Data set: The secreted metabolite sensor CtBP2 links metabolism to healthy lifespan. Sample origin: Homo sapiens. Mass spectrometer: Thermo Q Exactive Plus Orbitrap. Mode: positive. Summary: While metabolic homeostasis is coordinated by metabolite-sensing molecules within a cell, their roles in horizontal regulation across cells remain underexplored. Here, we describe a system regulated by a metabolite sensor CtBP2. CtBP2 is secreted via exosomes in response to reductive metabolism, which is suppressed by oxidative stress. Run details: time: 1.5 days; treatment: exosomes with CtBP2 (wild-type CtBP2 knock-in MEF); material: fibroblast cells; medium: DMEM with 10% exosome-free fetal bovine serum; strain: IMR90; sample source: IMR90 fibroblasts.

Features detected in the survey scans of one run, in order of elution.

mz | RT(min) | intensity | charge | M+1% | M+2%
465.230 | 6.42 | 1.5e4 | - | - | -
74.565 | 6.43 | 4.6e4 | - | - | -
77.557 | 6.43 | 4.5e4 | - | - | -
280.022 | 6.43 | 3.7e4 | - | - | -
280.175 | 6.43 | 3.3e4 | 1 | 16 | -
167.092 | 6.43 | 1.8e4 | - | - | -
479.245 | 6.43 | 1.6e4 | - | - | -
325.093 | 6.43 | 1.3e4 | - | - | -
236.149 | 6.43 | 1.2e4 | - | - | -
77.036 | 6.44 | 1.1e5 | - | - | -
264.050 | 6.44 | 1.7e4 | - | - | -
262.128 | 6.44 | 1.7e4 | - | - | -
248.072 | 6.44 | 1.6e4 | - | - | -
308.017 | 6.44 | 1.4e4 | - | - | -
224.128 | 6.45 | 2.9e4 | - | - | -
276.144 | 6.45 | 2.2e4 | 1 | 12 | -
250.128 | 6.45 | 2.2e4 | - | - | -
478.264 | 6.45 | 1.2e4 | - | - | -
510.194 | 6.45 | 1.2e4 | - | - | -
246.133 | 6.45 | 1.1e4 | - | - | -
98.021 | 6.45 | 2.0e4 | - | - | -
290.159 | 6.45 | 1.8e4 | - | - | -
210.133 | 6.45 | 1.6e4 | - | - | -
118.086 | 6.46 | 1.4e5 | - | - | -
242.642 | 6.46 | 3.9e4 | 2 | 30 | -
264.144 | 6.46 | 2.2e4 | - | - | -
234.133 | 6.46 | 1.2e4 | - | - | -
156.077 | 6.47 | 6.7e4 | 1 | 5 | -
113.995 | 6.47 | 2.9e4 | - | - | -
484.276 | 6.47 | 1.8e4 | 1 | 34 | -
76.018 | 6.47 | 1.1e4 | - | - | -
69.113 | 6.48 | 4.2e4 | - | - | -
659.984 | 6.49 | 1.3e5 | 1 | 13 | 8
223.142 | 6.51 | 4.3e4 | 2 | 24 | -
305.124 | 6.51 | 1.5e4 | 1 | 16 | -
538.781 | 6.52 | 1.2e4 | - | - | -
219.626 | 6.52 | 1.4e4 | 2 | 38 | -
221.685 | 6.52 | 1.2e4 | 2 | 31 | -
323.217 | 6.54 | 2.8e4 | - | - | -
279.191 | 6.54 | 1.9e4 | - | - | -
503.155 | 6.56 | 4.8e4 | 3 | 54 | -
503.044 | 6.56 | 4.5e4 | 3 | 66 | -
108.571 | 6.56 | 1.7e4 | - | - | -
504.932 | 6.56 | 1.4e4 | 3 | 51 | -
504.821 | 6.56 | 1.3e4 | - | - | -
141.091 | 6.56 | 1.3e4 | - | - | -
565.798 | 6.57 | 1.3e5 | 2 | 43 | -
566.049 | 6.57 | 1.3e5 | - | - | -
646.913 | 6.57 | 1.0e5 | - | - | -
754.562 | 6.57 | 1.0e5 | - | - | -
131.573 | 6.57 | 8.8e4 | - | - | -
565.673 | 6.57 | 6.0e4 | 1 | 13 | 31
262.139 | 6.57 | 5.0e4 | 1 | 16 | -
503.267 | 6.57 | 4.0e4 | - | - | -
647.200 | 6.57 | 3.2e4 | - | - | -
646.770 | 6.58 | 1.5e5 | - | - | -
754.061 | 6.58 | 1.2e5 | 3 | 120 | -
566.175 | 6.58 | 8.9e4 | - | - | -
647.056 | 6.58 | 7.7e4 | - | - | -
756.894 | 6.58 | 6.6e4 | 1 | 6 | -
567.923 | 6.58 | 6.4e4 | - | - | -
648.911 | 6.58 | 5.4e4 | - | - | -
567.798 | 6.58 | 5.4e4 | 2 | 36 | -
646.340 | 6.58 | 5.2e4 | 1 | 23 | -
753.894 | 6.58 | 5.0e4 | 1 | 63 | -
756.727 | 6.58 | 4.9e4 | 3 | 101 | -
649.055 | 6.58 | 4.3e4 | - | - | -
648.768 | 6.58 | 4.1e4 | - | - | -
757.228 | 6.58 | 3.9e4 | - | - | -
568.174 | 6.58 | 3.6e4 | - | - | -
566.425 | 6.58 | 2.8e4 | - | - | -
649.340 | 6.58 | 2.6e4 | - | - | -
648.625 | 6.58 | 1.6e4 | 1 | 41 | -
503.601 | 6.58 | 1.3e4 | - | - | -
566.550 | 6.58 | 1.3e4 | - | - | -
502.932 | 6.58 | 1.3e4 | - | - | -
642.622 | 6.58 | 1.1e4 | - | - | -
161.092 | 6.58 | 1.2e5 | 1 | 6 | -
568.048 | 6.58 | 4.9e4 | - | - | -
649.198 | 6.58 | 3.3e4 | - | - | -
756.560 | 6.58 | 1.9e4 | 1 | 58 | -
490.213 | 6.58 | 1.8e4 | 2 | 45 | -
505.044 | 6.58 | 1.5e4 | - | - | -
106.050 | 6.58 | 1.2e4 | - | - | -
568.424 | 6.58 | 1.2e4 | - | - | -
227.605 | 6.59 | 1.4e5 | 2 | 18 | -
236.642 | 6.59 | 2.3e4 | 2 | 28 | -
327.144 | 6.59 | 2.1e4 | 3 | 43 | -
241.128 | 6.59 | 2.0e4 | 2 | 20 | -
454.203 | 6.59 | 1.7e4 | 1 | 25 | -
239.118 | 6.59 | 1.3e4 | - | - | -
524.957 | 6.60 | 1.8e4 | 3 | 92 | -
476.275 | 6.60 | 1.1e4 | 2 | 50 | -
248.113 | 6.61 | 1.6e4 | - | - | -
534.536 | 6.61 | 1.5e4 | 2 | 35 | -
279.686 | 6.61 | 1.2e4 | 2 | 31 | -
393.970 | 6.61 | 1.1e4 | - | - | -
514.157 | 6.62 | 1.7e4 | - | - | -
514.269 | 6.62 | 1.4e4 | - | - | -
534.285 | 6.62 | 1.2e4 | 2 | 79 | -
660.773 | 6.63 | 1.2e5 | - | - | -
660.629 | 6.63 | 1.1e5 | 1 | 6 | -
661.059 | 6.63 | 9.8e4 | - | - | -
578.301 | 6.63 | 8.3e4 | - | - | -
770.397 | 6.63 | 8.0e4 | 1 | 55 | -
578.176 | 6.63 | 7.5e4 | 2 | 43 | -
578.552 | 6.63 | 5.7e4 | - | - | -
230.660 | 6.63 | 1.7e4 | - | - | -
232.621 | 6.63 | 1.6e4 | - | - | -
172.096 | 6.63 | 1.4e4 | - | - | -
464.234 | 6.63 | 1.3e4 | 1 | 29 | -
152.070 | 6.63 | 1.3e4 | - | - | -
660.916 | 6.64 | 1.2e5 | - | - | -
578.427 | 6.64 | 7.3e4 | - | - | -
661.202 | 6.64 | 5.9e4 | - | - | -
660.486 | 6.64 | 5.1e4 | 1 | 28 | -
578.051 | 6.64 | 3.0e4 | 1 | 20 | 34
661.345 | 6.64 | 2.9e4 | - | - | -
580.552 | 6.64 | 1.7e4 | - | - | -
514.046 | 6.64 | 1.4e4 | 3 | 115 | -
171.084 | 6.64 | 7.8e4 | 1 | 8 | -
773.397 | 6.64 | 5.4e4 | 1 | 8 | -
154.086 | 6.64 | 4.0e4 | - | - | -
168.979 | 6.64 | 2.2e4 | - | - | -
773.063 | 6.64 | 1.9e4 | 1 | 71 | -
287.160 | 6.64 | 1.8e4 | - | - | -
663.487 | 6.64 | 1.5e4 | - | - | -
578.803 | 6.64 | 1.5e4 | - | - | -
163.084 | 6.65 | 1.1e5 | - | - | -
133.061 | 6.65 | 4.7e4 | - | - | -
773.231 | 6.65 | 4.0e4 | 3 | 135 | -
663.057 | 6.65 | 3.3e4 | - | - | -
663.201 | 6.65 | 2.9e4 | - | - | -
248.647 | 6.65 | 2.5e4 | - | - | -
662.914 | 6.65 | 2.5e4 | - | - | -
580.175 | 6.65 | 2.4e4 | 2 | 50 | -
580.301 | 6.65 | 2.3e4 | - | - | -
663.344 | 6.65 | 2.2e4 | - | - | -
662.771 | 6.65 | 1.4e4 | 1 | 49 | -
290.145 | 6.66 | 8.3e4 | 1 | 11 | -
271.103 | 6.66 | 6.2e4 | 1 | 10 | -
773.732 | 6.66 | 3.3e4 | - | - | -
136.055 | 6.66 | 2.3e4 | - | - | -
238.147 | 6.66 | 2.0e4 | 2 | 24 | -
122.574 | 6.66 | 2.0e4 | - | - | -
146.078 | 6.66 | 1.5e4 | - | - | -
580.426 | 6.67 | 2.1e4 | - | - | -
247.140 | 6.67 | 1.7e4 | - | - | -
659.984 | 6.68 | 1.0e5 | 1 | 16 | 9
681.496 | 6.68 | 2.3e4 | - | - | -
679.494 | 6.68 | 2.3e4 | - | - | -
160.133 | 6.68 | 2.2e4 | - | - | -
137.029 | 6.68 | 1.9e4 | - | - | -
175.119 | 6.68 | 1.6e4 | - | - | -
156.042 | 6.68 | 1.2e4 | - | - | -
794.411 | 6.69 | 6.6e4 | 3 | 81 | -
91.039 | 6.69 | 4.4e4 | - | - | -
681.354 | 6.69 | 4.0e4 | - | - | -
680.924 | 6.69 | 3.9e4 | - | - | -
596.061 | 6.69 | 3.5e4 | - | - | -
649.313 | 6.69 | 3.0e4 | 1 | 27 | -
85.028 | 6.69 | 2.4e4 | - | - | -
794.077 | 6.69 | 2.1e4 | - | - | -
145.049 | 6.69 | 1.8e4 | - | - | -
326.157 | 6.69 | 1.8e4 | - | - | -
594.560 | 6.69 | 1.7e4 | - | - | -
183.597 | 6.69 | 1.6e4 | - | - | -
97.028 | 6.69 | 1.5e4 | - | - | -
527.275 | 6.69 | 1.4e4 | - | - | -
127.039 | 6.69 | 1.1e4 | - | - | -
144.138 | 6.70 | 1.2e5 | 1 | 8 | -
220.597 | 6.70 | 1.0e5 | 2 | 16 | -
794.244 | 6.70 | 5.9e4 | 3 | 117 | -
790.074 | 6.70 | 5.3e4 | 3 | 154 | -
681.067 | 6.70 | 4.9e4 | - | - | -
440.187 | 6.70 | 4.8e4 | 1 | 18 | -
592.933 | 6.70 | 4.6e4 | - | - | -
791.908 | 6.70 | 4.1e4 | 3 | 102 | -
681.211 | 6.70 | 4.1e4 | - | - | -
678.923 | 6.70 | 3.2e4 | - | - | -
679.208 | 6.70 | 3.1e4 | - | - | -
679.066 | 6.70 | 2.9e4 | - | - | -
797.077 | 6.70 | 2.6e4 | 3 | 77 | -
146.154 | 6.70 | 2.2e4 | - | - | -
596.311 | 6.70 | 2.1e4 | - | - | -
678.066 | 6.70 | 1.8e4 | - | - | -
595.936 | 6.70 | 1.8e4 | 2 | 80 | -
594.309 | 6.70 | 1.8e4 | 2 | 98 | -
680.781 | 6.70 | 1.7e4 | 1 | 62 | -
246.624 | 6.70 | 1.7e4 | - | - | -
280.175 | 6.70 | 1.5e4 | - | - | -
683.353 | 6.70 | 1.4e4 | - | - | -
229.621 | 6.70 | 1.2e4 | - | - | -
598.185 | 6.70 | 1.2e4 | - | - | -
595.810 | 6.70 | 1.2e4 | - | - | -
677.493 | 6.71 | 7.9e4 | - | - | -
790.241 | 6.71 | 7.7e4 | 3 | 72 | -
677.637 | 6.71 | 6.4e4 | - | - | -
593.058 | 6.71 | 4.7e4 | - | - | -
592.808 | 6.71 | 4.3e4 | 2 | 36 | -
